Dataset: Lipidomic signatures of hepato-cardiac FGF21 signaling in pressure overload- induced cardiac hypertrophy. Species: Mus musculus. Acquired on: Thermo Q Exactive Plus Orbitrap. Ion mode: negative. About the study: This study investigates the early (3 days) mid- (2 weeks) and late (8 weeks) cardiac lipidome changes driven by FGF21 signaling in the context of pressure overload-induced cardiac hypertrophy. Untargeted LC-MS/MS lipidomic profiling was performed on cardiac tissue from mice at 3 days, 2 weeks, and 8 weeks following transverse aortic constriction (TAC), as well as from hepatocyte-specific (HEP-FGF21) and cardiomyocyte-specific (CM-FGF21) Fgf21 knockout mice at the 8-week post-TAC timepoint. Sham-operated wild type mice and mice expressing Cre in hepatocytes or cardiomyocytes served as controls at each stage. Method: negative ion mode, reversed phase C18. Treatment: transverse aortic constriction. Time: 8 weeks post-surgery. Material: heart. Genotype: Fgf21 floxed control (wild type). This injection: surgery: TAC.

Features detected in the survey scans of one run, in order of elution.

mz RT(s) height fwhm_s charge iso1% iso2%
554.3466 86 2.5e6 5 1 31 5
436.2837 87 1.3e6 4 1 17 -
201.8581 89 5.6e5 26 - - -
240.8250 89 5.3e5 24 1 6 -
188.8866 90 4.4e5 19 - - -
462.2994 91 4.7e5 4 1 31 -
244.8228 92 5.8e5 24 - - -
243.8240 92 5.7e5 25 - - -
336.8562 92 4.9e5 25 1 11 -
246.8236 94 8.3e5 25 - - -
200.8579 96 2.4e6 26 - - -
243.8991 96 8.4e5 25 - - -
199.8501 96 8.3e5 26 - - -
244.8969 96 6.3e5 23 - - -
568.3618 102 5.9e7 4 1 30 5
508.3408 102 1.3e6 4 1 31 -
1091.7262 102 1.0e6 4 1 58 22
156.8935 103 5.2e5 7 - - -
480.3096 107 6.9e6 5 1 23 3
199.8501 115 1.1e6 12 - - -
156.8936 115 5.6e5 59 - - -
582.3781 122 8.8e5 6 1 31 6
464.3147 125 1.0e6 5 1 22 -
465.3045 146 9.6e5 5 1 26 5
596.3937 148 1.4e6 6 1 28 5
358.1778 160 5.6e5 4 - - -
336.8562 162 5.6e5 62 1 11 -
200.8579 167 7.0e6 7 - - -
158.9742 167 4.1e6 7 1 3 3
242.9056 167 3.9e6 7 1 3 6
535.1812 167 3.2e6 5 1 22 40
473.2212 167 3.0e6 5 1 21 -
532.1819 167 2.4e6 5 - - -
533.1804 167 2.3e6 5 - - -
457.2266 167 2.2e6 5 - - -
529.1826 167 2.1e6 5 1 22 61
199.8502 167 1.7e6 7 - - -
534.1822 167 1.5e6 5 - - -
201.8581 167 1.5e6 7 1 7 4
150.8882 167 1.1e6 6 - - -
